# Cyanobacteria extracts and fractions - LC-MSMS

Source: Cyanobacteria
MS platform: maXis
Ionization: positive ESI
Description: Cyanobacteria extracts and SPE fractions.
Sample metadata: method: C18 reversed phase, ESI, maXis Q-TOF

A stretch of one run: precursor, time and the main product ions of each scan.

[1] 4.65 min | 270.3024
Dominant [over 30%]	186.2028 270.3023
Minor [up to 5%]	102.0999 184.1868 187.2060

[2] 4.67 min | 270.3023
Dominant [over 30%]	186.2037 270.3019
Minor [up to 5%]	85.0720 102.0994 184.1890 187.2059

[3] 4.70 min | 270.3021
Dominant [over 30%]	186.2024 270.3021
Minor [up to 5%]	91.0237 100.0840 102.1006 133.9494 154.9629 184.1843 187.2073 192.8887 206.9164 250.9398

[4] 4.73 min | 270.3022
Dominant [over 30%]	186.2024 270.3013
Intermediate [5 to 30%]	187.2052
Minor [up to 5%]	102.1052 114.8941 117.9720 154.9626 158.1683 172.9738 178.9158 184.1870 188.9002 190.9420

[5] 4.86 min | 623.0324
Dominant [over 30%]	477.9860 540.0035 623.0312
Intermediate [5 to 30%]	289.9322 331.9442 351.9502 393.9631 413.9713 415.9655 455.9830 457.9790 475.9897 541.0066 558.0155
Minor [up to 5%]	290.9157

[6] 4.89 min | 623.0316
Dominant [over 30%]	477.9857 540.0037 623.0317
Intermediate [5 to 30%]	289.9313 331.9434 351.9505 393.9630 413.9702 415.9663 455.9824 457.9800 475.9887 541.0073 558.0152
Minor [up to 5%]	269.9244 287.9346 353.9474 395.9586 478.9814

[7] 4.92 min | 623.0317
Dominant [over 30%]	540.0040 623.0319
Intermediate [5 to 30%]	289.9313 331.9446 351.9515 393.9633 413.9709 415.9660 455.9825 475.9897 477.9857 541.0057 558.0152
Minor [up to 5%]	269.9238 373.9574 457.9794

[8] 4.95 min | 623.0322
Dominant [over 30%]	477.9847 540.0042 623.0321
Intermediate [5 to 30%]	289.9303 331.9444 351.9515 393.9646 413.9713 415.9676 455.9830 457.9775 475.9894 541.0058 558.0147
Minor [up to 5%]	329.9483 353.9464

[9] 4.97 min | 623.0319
Dominant [over 30%]	477.9856 540.0042 623.0318
Intermediate [5 to 30%]	289.9317 331.9435 351.9515 393.9642 413.9707 415.9667 455.9824 475.9893 541.0062 558.0155
Minor [up to 5%]	290.9154 291.9271 353.9475 395.9611 457.9789 478.9817 559.0173

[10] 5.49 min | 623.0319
Dominant [over 30%]	477.9852 540.0039 623.0319
Intermediate [5 to 30%]	289.9316 331.9442 351.9515 393.9637 413.9693 415.9666 455.9827 475.9903 541.0076 558.0150
Minor [up to 5%]	269.9237 353.9451 457.9771

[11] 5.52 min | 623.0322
Dominant [over 30%]	477.9852 540.0037 623.0319
Intermediate [5 to 30%]	289.9308 331.9438 351.9514 393.9634 413.9698 415.9656 455.9822 457.9784 475.9894 541.0070 558.0154
Minor [up to 5%]	269.9235 287.9341 353.9464 373.9569 395.9588 478.9841

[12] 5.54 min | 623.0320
Dominant [over 30%]	477.9859 540.0044 623.0326
Intermediate [5 to 30%]	289.9325 331.9450 351.9511 393.9639 413.9707 415.9659 455.9836 457.9794 475.9890 541.0065 558.0161
Minor [up to 5%]	353.9471 395.9593

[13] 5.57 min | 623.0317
Dominant [over 30%]	540.0042 623.0320
Intermediate [5 to 30%]	289.9315 331.9454 351.9529 393.9640 413.9705 415.9666 455.9828 457.9786 475.9907 477.9842 541.0089 558.0141
Minor [up to 5%]	290.9153 373.9555

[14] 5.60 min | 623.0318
Dominant [over 30%]	477.9854 540.0035 623.0312
Intermediate [5 to 30%]	289.9309 331.9427 351.9509 393.9633 413.9708 415.9665 455.9820 457.9778 475.9900 541.0068 558.0148
Minor [up to 5%]	269.9237 290.9143 353.9466 395.9594 478.9842

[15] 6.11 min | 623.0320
Dominant [over 30%]	477.9848 540.0036 623.0312
Intermediate [5 to 30%]	289.9319 331.9433 351.9521 393.9633 413.9699 415.9661 455.9824 475.9882 541.0080 558.0157
Minor [up to 5%]	290.9166 457.9790

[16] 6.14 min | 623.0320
Dominant [over 30%]	477.9852 540.0036 558.0154 623.0316
Intermediate [5 to 30%]	289.9305 331.9437 351.9508 393.9637 413.9714 415.9657 455.9836 457.9785 475.9903 541.0070
Minor [up to 5%]	269.9238 290.9151 291.9260 333.9384 353.9448 373.9566 395.9613 478.9866

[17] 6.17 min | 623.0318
Dominant [over 30%]	477.9855 540.0038 623.0314
Intermediate [5 to 30%]	289.9313 331.9439 351.9511 353.9476 393.9634 413.9698 415.9662 455.9828 457.9793 475.9879 541.0084 558.0154
Minor [up to 5%]	290.9150 373.9549 395.9595 478.9836

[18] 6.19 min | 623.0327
Dominant [over 30%]	477.9858 540.0041 623.0321
Intermediate [5 to 30%]	331.9447 351.9515 393.9638 413.9702 415.9671 455.9829 457.9785 475.9899 541.0065 558.0155
Minor [up to 5%]	289.9312

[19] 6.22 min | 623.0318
Dominant [over 30%]	477.9858 540.0042 623.0321
Intermediate [5 to 30%]	289.9327 331.9443 351.9498 393.9642 413.9705 415.9674 455.9830 457.9788 475.9897 541.0068 558.0150
Minor [up to 5%]	269.9236 291.9276 373.9573 395.9584 559.0165

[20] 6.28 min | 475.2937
Dominant [over 30%]	251.0304 307.0983 363.1631
Intermediate [5 to 30%]	269.0490 308.1043 325.1162 364.1668 365.1678
Minor [up to 5%]	252.0374

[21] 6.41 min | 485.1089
Dominant [over 30%]	485.1089
Minor [up to 5%]	405.1709

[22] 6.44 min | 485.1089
Dominant [over 30%]	485.1080
Minor [up to 5%]	220.9246

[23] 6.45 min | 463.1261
Dominant [over 30%]	223.0480 225.0267 281.0382 299.0498 300.0522
Intermediate [5 to 30%]	167.0352 207.0146 208.0197 224.0472 226.0289 227.0058 227.0229 262.9068 265.0099 266.9817 282.0379 283.0293 284.9984 301.0459 355.0627
Minor [up to 5%]	149.0207

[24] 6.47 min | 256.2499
Dominant [over 30%]	256.2479
Intermediate [5 to 30%]	88.0459 102.0655 116.0799 144.1143
Minor [up to 5%]	190.9415 194.8987 212.2245

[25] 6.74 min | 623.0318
Dominant [over 30%]	477.9851 540.0042 623.0317
Intermediate [5 to 30%]	289.9308 331.9446 351.9520 393.9635 413.9704 415.9657 455.9814 457.9785 475.9901 541.0056 558.0153
Minor [up to 5%]	291.9269 353.9482 478.9832

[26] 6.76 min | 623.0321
Dominant [over 30%]	477.9850 540.0034 623.0320
Intermediate [5 to 30%]	289.9313 331.9441 351.9509 393.9642 413.9716 415.9673 455.9828 475.9904 541.0070 558.0139
Minor [up to 5%]	269.9239 353.9464 395.9620 457.9776 478.9846

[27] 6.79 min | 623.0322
Dominant [over 30%]	540.0039 623.0312
Intermediate [5 to 30%]	289.9312 331.9444 351.9518 393.9631 413.9708 415.9674 455.9827 475.9906 477.9851 541.0059 558.0148
Minor [up to 5%]	290.9139 311.9365 353.9482 457.9778 478.9837 559.0167

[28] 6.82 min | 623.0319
Dominant [over 30%]	477.9852 540.0048 623.0319
Intermediate [5 to 30%]	289.9312 331.9435 351.9507 393.9640 413.9707 415.9658 455.9827 457.9786 475.9893 541.0077 558.0159
Minor [up to 5%]	287.9360 291.9278 333.9392 353.9467 478.9821

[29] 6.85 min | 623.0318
Dominant [over 30%]	540.0040 623.0319
Intermediate [5 to 30%]	331.9446 351.9506 393.9628 413.9714 415.9667 455.9816 457.9776 475.9900 477.9858 541.0064 558.0158
Minor [up to 5%]	289.9310 290.9165 291.9270 333.9407 478.9823

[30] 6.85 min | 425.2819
Dominant [over 30%]	425.2805
Intermediate [5 to 30%]	82.9149 220.9203 367.1880
Minor [up to 5%]	121.0727 266.8679

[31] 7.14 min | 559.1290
Dominant [over 30%]	559.1302
Intermediate [5 to 30%]	90.9475 184.8698
Minor [up to 5%]	128.9261 158.9422 216.9039 218.0603 220.9199 225.0428 226.9322 377.1921 557.3879

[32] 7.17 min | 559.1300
Dominant [over 30%]	559.1295
Minor [up to 5%]	158.9412 184.8714 224.0497 266.9826 286.9992 357.0576

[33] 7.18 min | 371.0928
Dominant [over 30%]	266.9852 268.9655 284.9971 299.0502
Intermediate [5 to 30%]	73.0152 149.0220 167.0339 184.8658 225.0266 250.9528 267.9890 270.9639 281.0387 283.0214 285.9991 286.9962 300.0524 301.0481 303.0112 355.0586

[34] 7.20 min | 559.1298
Dominant [over 30%]	559.1290
Minor [up to 5%]	169.0339 184.8709 223.0461 226.9385 285.0015 286.9953 287.9969 357.0613 377.1989

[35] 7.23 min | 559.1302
Dominant [over 30%]	559.1289
Intermediate [5 to 30%]	90.9475
Minor [up to 5%]	80.9175 158.9445 184.8681 185.8710 226.9345 358.9878 377.1938

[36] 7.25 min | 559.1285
Dominant [over 30%]	559.1298
Minor [up to 5%]	156.9673 184.8700 226.9405 238.9169 242.8274 288.8307 313.1711

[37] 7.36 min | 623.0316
Dominant [over 30%]	477.9856 540.0034 623.0315
Intermediate [5 to 30%]	289.9315 331.9443 351.9517 393.9626 413.9706 415.9673 455.9819 475.9899 541.0073 558.0159
Minor [up to 5%]	269.9242 353.9471 457.9785

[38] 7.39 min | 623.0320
Dominant [over 30%]	477.9851 540.0042 623.0316
Intermediate [5 to 30%]	289.9312 331.9432 351.9514 393.9637 413.9697 415.9659 455.9829 457.9796 475.9894 541.0066 558.0156
Minor [up to 5%]	269.9235 353.9471

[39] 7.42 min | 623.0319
Dominant [over 30%]	477.9856 540.0042 623.0322
Intermediate [5 to 30%]	331.9442 351.9500 393.9628 413.9713 415.9655 455.9828 475.9886 541.0063 558.0161
Minor [up to 5%]	289.9319 291.9263 329.9473 333.9378 353.9465 373.9570 395.9583 457.9762 478.9838

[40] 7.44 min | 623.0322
Dominant [over 30%]	477.9849 540.0044 623.0318
Intermediate [5 to 30%]	331.9438 351.9503 393.9631 413.9708 415.9668 455.9820 457.9812 475.9893 541.0062 558.0162
Minor [up to 5%]	269.9253 289.9300 353.9478

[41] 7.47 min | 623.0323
Dominant [over 30%]	477.9855 540.0041 623.0319
Intermediate [5 to 30%]	289.9302 331.9435 351.9505 393.9637 413.9710 415.9664 455.9832 475.9894 541.0056 558.0153
Minor [up to 5%]	269.9238 291.9270 395.9591 457.9791

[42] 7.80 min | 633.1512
Dominant [over 30%]	633.1498
Minor [up to 5%]	90.9440 158.9418 184.8686 223.0483 226.0255 226.8595 226.9348 282.8062 287.9940 329.2294 346.7784 356.0638 357.0669 359.1743 361.0158 427.2035 431.0802 619.0295 631.4003

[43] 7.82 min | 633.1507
Dominant [over 30%]	633.1494
Minor [up to 5%]	91.0266 184.8681 223.0449 225.0440 281.0388 299.0517 355.0593 356.0625 357.0592 358.0624

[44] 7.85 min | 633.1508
Dominant [over 30%]	633.1498
Intermediate [5 to 30%]	184.8693
Minor [up to 5%]	90.9474 158.9399 226.9342 286.9979 294.8514 346.7773 362.8457

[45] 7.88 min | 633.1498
Dominant [over 30%]	633.1472
Intermediate [5 to 30%]	184.8699 284.8013
Minor [up to 5%]	158.9424 226.8621 226.9344 237.1341 294.8600 346.7788 446.7064

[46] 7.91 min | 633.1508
Dominant [over 30%]	633.1536
Intermediate [5 to 30%]	158.9416 184.8714 284.8048 294.8511 346.7788
Minor [up to 5%]	185.8674 200.8510 242.8287 342.7624 355.0559 404.7616

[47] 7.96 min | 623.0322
Dominant [over 30%]	477.9852 540.0037 623.0325
Intermediate [5 to 30%]	289.9312 331.9437 351.9521 393.9636 413.9703 415.9671 455.9834 457.9787 475.9883 541.0073 558.0165
Minor [up to 5%]	291.9258 373.9568 478.9829

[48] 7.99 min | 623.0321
Dominant [over 30%]	477.9850 540.0037 623.0319
Intermediate [5 to 30%]	289.9318 331.9446 351.9526 393.9642 413.9706 415.9650 455.9825 457.9780 475.9899 541.0038 558.0149
Minor [up to 5%]	125.9672 269.9248 287.9351 290.9145 352.9370 353.9487 373.9565 478.9844

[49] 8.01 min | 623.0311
Dominant [over 30%]	477.9860 540.0041 623.0322
Intermediate [5 to 30%]	289.9307 331.9439 351.9495 393.9639 413.9719 415.9678 455.9827 457.9784 475.9892 541.0066 558.0161
Minor [up to 5%]	290.9142 353.9461 395.9595 478.9834

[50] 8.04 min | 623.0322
Dominant [over 30%]	477.9852 540.0032 623.0320
Intermediate [5 to 30%]	331.9444 351.9498 393.9633 413.9700 415.9672 455.9821 457.9808 475.9890 541.0055 558.0146
Minor [up to 5%]	125.9671 287.9348 289.9311

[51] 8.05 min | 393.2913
Dominant [over 30%]	149.0013
Intermediate [5 to 30%]	150.0051 184.8693
Minor [up to 5%]	393.2902

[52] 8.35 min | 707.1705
Dominant [over 30%]	707.1719
Minor [up to 5%]	140.0476 184.8716 190.8848 200.9322 226.0309 242.8370 245.1351 252.8591 284.8032 285.8022 342.7668 343.0476 344.7833 355.0618 357.0630 447.7030

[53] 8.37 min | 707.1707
Dominant [over 30%]	707.1719
Minor [up to 5%]	167.0342 184.8686 200.9331 223.0465 225.0438 242.8316 297.0694 301.0496 302.0493 302.8117 342.7656 346.7856 355.0623 356.0621 357.0635 359.0124 361.0166 362.0173 373.0896 431.0833 446.7198

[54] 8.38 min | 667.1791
Dominant [over 30%]	225.0258 341.0081 355.0610 359.0192 360.0214
Intermediate [5 to 30%]	149.0218 167.0330 207.0174 221.0666 239.0793 284.8011 285.0008 299.0490 342.0081 342.9962 356.0606 361.0163 429.0849 430.0833 431.0770 446.7163 622.0307

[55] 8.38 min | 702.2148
Dominant [over 30%]	223.0460 299.0492 355.0613 356.0601 359.0184
Intermediate [5 to 30%]	149.0240 158.9408 184.8706 225.0273 226.9348 266.9847 281.0396 284.8002 284.9975 301.0463 341.0070 357.0599 360.0182 371.0919 429.0712 430.0870 431.0905

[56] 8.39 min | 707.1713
Dominant [over 30%]	707.1706
Intermediate [5 to 30%]	184.8678
Minor [up to 5%]	80.9179 200.9337 284.7996 339.1878 342.7598 352.7847 356.0633 357.0577 361.0153 446.7137

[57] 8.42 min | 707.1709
Dominant [over 30%]	707.1693
Intermediate [5 to 30%]	90.9498 107.9410 158.9415 184.8711 200.9357 284.8025 344.7487 352.7865 357.0556 446.6998 447.7181 506.6711
Minor [up to 5%]	242.8406 355.0642 359.0191 607.3898

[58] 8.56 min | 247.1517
Dominant [over 30%]	124.0619
Intermediate [5 to 30%]	107.0312 125.0638 148.0657 149.0649 159.0572

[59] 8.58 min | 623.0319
Dominant [over 30%]	477.9863 540.0038 558.0140 623.0321
Intermediate [5 to 30%]	289.9298 331.9452 351.9512 393.9638 413.9706 415.9659 455.9826 475.9896 541.0087
Minor [up to 5%]	125.9675 269.9249 287.9321 329.9479 353.9461 395.9597 457.9792

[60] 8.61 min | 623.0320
Dominant [over 30%]	477.9848 540.0038 623.0314
Intermediate [5 to 30%]	331.9443 351.9511 393.9630 413.9701 415.9671 455.9817 457.9778 475.9890 541.0075 558.0150
Minor [up to 5%]	269.9245 289.9306 353.9460 373.9552 478.9867 559.0175

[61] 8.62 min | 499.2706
Dominant [over 30%]	499.2702
Intermediate [5 to 30%]	158.9415 162.8869 184.8700 185.8672 497.3667
Minor [up to 5%]	107.9390 190.8850 284.8041 315.0894 346.7796 357.1864 359.2043 475.2285 497.2663

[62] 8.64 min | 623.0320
Dominant [over 30%]	477.9852 540.0039 558.0158 623.0320
Intermediate [5 to 30%]	289.9307 331.9442 351.9499 393.9638 413.9705 415.9655 455.9820 475.9879 541.0045
Minor [up to 5%]	269.9237 329.9477 353.9475 457.9769 559.0171

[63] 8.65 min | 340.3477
Dominant [over 30%]	340.3466
Intermediate [5 to 30%]	88.0458 111.0907 145.0768 296.3235 338.3406
